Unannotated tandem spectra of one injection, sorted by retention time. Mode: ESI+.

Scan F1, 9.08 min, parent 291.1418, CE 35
main peaks: m/z 291.1418,196.1653,169.9242,182.9800,91.0654

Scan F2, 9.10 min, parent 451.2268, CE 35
main peaks: m/z 451.2267
other peaks: m/z 407.2021,350.1793,308.1310,251.1104,101.1077,368.1050,135.9748,302.1663

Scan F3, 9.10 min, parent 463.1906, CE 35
main peaks: m/z 463.1900
other peaks: m/z 418.1681,265.1259,313.9892,82.9201,74.9376

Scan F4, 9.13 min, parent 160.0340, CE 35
main peaks: m/z 160.0339,133.9200,67.5062,105.9702,63.7663
other peaks: m/z 114.5015,52.7298

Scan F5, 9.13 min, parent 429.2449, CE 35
main peaks: m/z 129.1019,72.0805,304.9875,179.1318,109.8934,158.9615,70.0648,73.0866,81.0429,319.2150,93.0723

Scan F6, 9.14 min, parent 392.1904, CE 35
main peaks: m/z 392.1898
other peaks: m/z 173.4643,173.4551,129.6006,66.8165,110.7237,161.6588,197.5783,168.3363,146.1559,114.7176,103.6920

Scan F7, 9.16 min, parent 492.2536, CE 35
main peaks: m/z 492.2531
other peaks: m/z 376.1949,447.2311,160.0339,265.1260,470.8130,305.1572,219.0998

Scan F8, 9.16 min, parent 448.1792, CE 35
main peaks: m/z 448.1790
other peaks: m/z 250.1151,430.1706,307.1349,234.7774,117.1475,68.0629

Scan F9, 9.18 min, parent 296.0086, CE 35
main peaks: m/z 160.0339
other peaks: m/z 152.1245,60.0419,57.0846

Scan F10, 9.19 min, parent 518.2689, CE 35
main peaks: m/z 518.2683
other peaks: m/z 94.9259,319.1724,245.8593,504.3901

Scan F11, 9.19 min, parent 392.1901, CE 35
main peaks: m/z 392.1896
other peaks: m/z 333.1518,222.1201,279.1412,315.8474,99.8736,142.0636,162.1421,137.0715,99.9246,76.0708

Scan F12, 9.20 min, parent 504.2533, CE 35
main peaks: m/z 504.2529
other peaks: m/z 445.2159,390.7623,204.7968,228.9071,263.0247,152.9314,105.0224,321.9450

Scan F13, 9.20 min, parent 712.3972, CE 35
main peaks: m/z 712.4031,169.1341,89.0597,254.1511,495.2949
other peaks: m/z 542.2958,682.4193,532.9575,431.1191,222.7607,457.0406,535.4011,94.9622,125.1522,219.1055,211.9259

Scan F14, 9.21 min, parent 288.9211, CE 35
main peaks: m/z 90.9762,57.0696,171.1373,220.9338,237.9069,174.9312

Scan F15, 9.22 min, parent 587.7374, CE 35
main peaks: m/z 158.8793,166.1286,285.2206,401.3828,528.6550,129.0895,115.0695

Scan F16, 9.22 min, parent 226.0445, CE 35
main peaks: m/z 226.0442
other peaks: m/z 63.0711,123.9995,172.0170,187.8024

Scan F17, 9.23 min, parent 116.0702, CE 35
main peaks: m/z 70.0647
other peaks: m/z 116.0700

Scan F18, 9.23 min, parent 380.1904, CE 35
main peaks: m/z 380.1910,279.1424,219.2305,90.8825,109.8852,144.1601

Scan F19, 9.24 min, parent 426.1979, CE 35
main peaks: m/z 70.0647
other peaks: m/z 228.1325,408.1886,296.1237,268.1296,160.9176,190.9279,65.0146,179.0505,112.1488,207.0573

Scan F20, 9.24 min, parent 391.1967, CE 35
main peaks: m/z 173.4601
other peaks: m/z 217.0594,172.4420,167.7815,131.6471,157.6920,149.0233,106.6875,183.4435,173.1475,90.7770,91.4812

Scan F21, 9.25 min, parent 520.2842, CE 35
main peaks: m/z 520.2835,89.0592,133.0852,263.3253,503.3077,133.1342

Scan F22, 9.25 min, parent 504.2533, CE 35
main peaks: m/z 504.2523
other peaks: m/z 410.7994,251.1528,345.6908,219.7646,212.0251,130.8727,303.7827,73.0107,79.0573,89.9396

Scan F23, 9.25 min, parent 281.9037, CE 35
main peaks: m/z 90.9762,87.0437,199.1658,149.8777,73.0757

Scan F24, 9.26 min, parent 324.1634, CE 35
main peaks: m/z 324.1634
other peaks: m/z 120.0802,90.9762,87.0555,87.0102

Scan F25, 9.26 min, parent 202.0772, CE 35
main peaks: m/z 202.0770
other peaks: m/z 86.0597,74.8882,56.8925

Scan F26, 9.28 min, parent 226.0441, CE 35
main peaks: m/z 173.4585,226.0441,170.8860,53.0081,120.2395,59.3024,181.5402,102.3491,88.7506,69.5257,80.5819,67.8724,80.7131

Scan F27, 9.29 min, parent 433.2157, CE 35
main peaks: m/z 433.2163
other peaks: m/z 336.1628,133.0848,265.1263,233.7559,426.3377,111.8718,172.1567,284.7479,291.9923,333.6938,79.9157

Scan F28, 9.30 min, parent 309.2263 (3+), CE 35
main peaks: m/z 147.3588,147.3497,285.8695,147.3686,600.9601,265.8188,498.6188,280.5871,302.2961,785.8260,447.3986,254.0058,307.5665,704.0842,147.3307,173.4623,147.3786,147.3963,149.2371,137.6341,130.6300,147.3881

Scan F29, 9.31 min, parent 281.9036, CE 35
main peaks: m/z 173.4616,90.9761,108.1204,131.4119,170.5431,232.6754,74.0435
other peaks: m/z 79.5677,110.7593,148.2856,93.2408,57.1283

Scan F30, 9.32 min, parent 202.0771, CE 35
main peaks: m/z 202.0769
other peaks: m/z 173.4641,173.4551,100.3785,67.4741,94.7884,167.9298,117.4960,186.4847,87.5659,147.6767,62.6069,102.3253,52.8119

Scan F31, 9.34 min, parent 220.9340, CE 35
main peaks: m/z 90.9763,105.0071,155.1684,62.9087

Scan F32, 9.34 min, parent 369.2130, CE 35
main peaks: m/z 101.8871,70.0647,110.0112,246.1688,157.9793

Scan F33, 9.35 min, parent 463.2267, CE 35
main peaks: m/z 463.2270
other peaks: m/z 406.4398,93.1041,152.9129

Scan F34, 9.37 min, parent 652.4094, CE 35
main peaks: m/z 169.1330,520.8069,254.1486,521.8193,345.0299,436.4087,329.1821,127.0862,148.0997,160.8415,127.9131

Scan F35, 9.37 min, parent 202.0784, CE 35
main peaks: m/z 202.0769
other peaks: m/z 173.4558,173.4651,128.4925,198.6219,72.5535,71.2838,85.6617,85.3699,66.6276

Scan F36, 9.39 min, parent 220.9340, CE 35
main peaks: m/z 90.9761,173.4601,75.3756,65.8113,75.6225,149.3030,163.4809,142.7177

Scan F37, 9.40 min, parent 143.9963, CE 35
main peaks: m/z 116.9713,98.0959,70.0647,71.0680,71.0908

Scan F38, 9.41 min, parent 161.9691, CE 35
main peaks: m/z 109.1486,55.9074,65.0926,53.0220

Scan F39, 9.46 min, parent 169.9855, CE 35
main peaks: m/z 169.9852
other peaks: m/z 80.2845,57.7195,61.4970,101.7770,56.6425,69.3790,135.6112,57.1841,53.3394

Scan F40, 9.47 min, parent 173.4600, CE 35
main peaks: m/z 70.0649,144.8718,127.8968,67.9840,98.1173

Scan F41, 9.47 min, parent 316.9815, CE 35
main peaks: m/z 169.9851
other peaks: m/z 173.4606,147.3576,147.3482,147.3768,84.6393,147.3298,147.3388,147.3676,150.7802,164.1663,66.2427,272.5470,103.7737,66.9214,58.8085,63.4392,117.3374,62.1675

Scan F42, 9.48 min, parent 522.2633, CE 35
main peaks: m/z 522.2633
other peaks: m/z 169.9850,478.2380,350.1786,420.2939,443.2011,212.2656,439.5020,192.1924,203.7610,79.9900,149.9703,146.8768

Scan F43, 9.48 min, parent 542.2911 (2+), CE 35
main peaks: m/z 542.2910
other peaks: m/z 173.4570,254.1489,169.1329,325.1853,297.1916,474.1442,247.1228,229.1844,381.1998,197.1275,495.1055,227.5838,303.5078,212.0212,183.1122,238.1645,129.5239,109.5569

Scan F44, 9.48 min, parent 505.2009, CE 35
main peaks: m/z 505.2006
other peaks: m/z 307.1369,89.0594,169.9854,348.6866,133.0851,253.0118,239.1066

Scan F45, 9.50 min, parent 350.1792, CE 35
main peaks: m/z 350.1799,90.9762
other peaks: m/z 151.0956,287.1622

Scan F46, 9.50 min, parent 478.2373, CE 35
main peaks: m/z 478.2377,173.4598
other peaks: m/z 114.2205,96.2940,314.5193,446.3992,419.2001,69.7196,104.7728,80.6808

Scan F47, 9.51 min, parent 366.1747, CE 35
main peaks: m/z 366.1745
other peaks: m/z 108.0280,164.0759,87.9839,61.9426,210.2675,277.2658

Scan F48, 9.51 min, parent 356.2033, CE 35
main peaks: m/z 356.2036,70.0648
other peaks: m/z 214.7954,191.2277,283.0841,120.0154,62.9209,87.9494

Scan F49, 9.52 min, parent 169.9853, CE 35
main peaks: m/z 169.9852,122.1971,107.1846,59.3684,102.4854,58.4317,61.7332,53.4751,136.7893,159.0056,123.5111

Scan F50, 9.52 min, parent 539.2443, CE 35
main peaks: m/z 177.1109,124.0984,97.9875,200.2105,332.1645,80.0770,173.0916,78.8897

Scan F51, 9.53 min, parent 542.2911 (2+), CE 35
main peaks: m/z 173.4637,542.2934,173.4543
other peaks: m/z 768.4088,271.2885,273.5369,380.7137,288.2822,335.8313,122.8465,167.1779,123.2332,184.4048,128.2183,113.8538,106.9346

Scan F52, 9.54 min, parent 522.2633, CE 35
main peaks: m/z 522.2631
other peaks: m/z 478.2376,238.2253,306.8722,244.7817,183.0117,117.8543,298.9211,252.8041,99.9740,321.8805,151.1802

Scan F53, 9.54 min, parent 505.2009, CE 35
main peaks: m/z 505.2001
other peaks: m/z 89.0593,133.0855,151.9772,120.1474,427.0766,86.8810,111.9897,267.0680,157.8002,352.3651,458.1615

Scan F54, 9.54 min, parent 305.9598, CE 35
main peaks: m/z 219.1736,169.9851,171.1378,222.2305,218.9728
other peaks: m/z 67.0538

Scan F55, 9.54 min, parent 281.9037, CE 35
main peaks: m/z 90.9762,134.1180,273.3257,70.0143,109.8889

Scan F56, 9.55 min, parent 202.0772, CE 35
main peaks: m/z 202.0769
other peaks: m/z 70.0648,79.0245,95.0790

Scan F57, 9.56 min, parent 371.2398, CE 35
main peaks: m/z 70.0648,185.1273,183.0762,368.6939
other peaks: m/z 69.9335,114.1225,207.0735,247.2749,182.9774,140.0633,149.9190

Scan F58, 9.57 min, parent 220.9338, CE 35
main peaks: m/z 90.9761,174.1136,81.0694,118.9699

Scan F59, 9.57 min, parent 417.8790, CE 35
main peaks: m/z 90.9762
other peaks: m/z 306.0722,104.9347,105.0045,343.0282,222.1133,88.0970

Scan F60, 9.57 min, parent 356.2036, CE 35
main peaks: m/z 356.2027,70.0648,73.0099,255.8078

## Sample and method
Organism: Homo sapiens
MS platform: Obitrap ID-X Tribrid
Sample: time: 2-10 days (fresh, pre-placement); material: tibial bone; clinical group: deceased body donor; decomposition stage: Fresh; method: HILIC, positive ESI, metabolomics
Title: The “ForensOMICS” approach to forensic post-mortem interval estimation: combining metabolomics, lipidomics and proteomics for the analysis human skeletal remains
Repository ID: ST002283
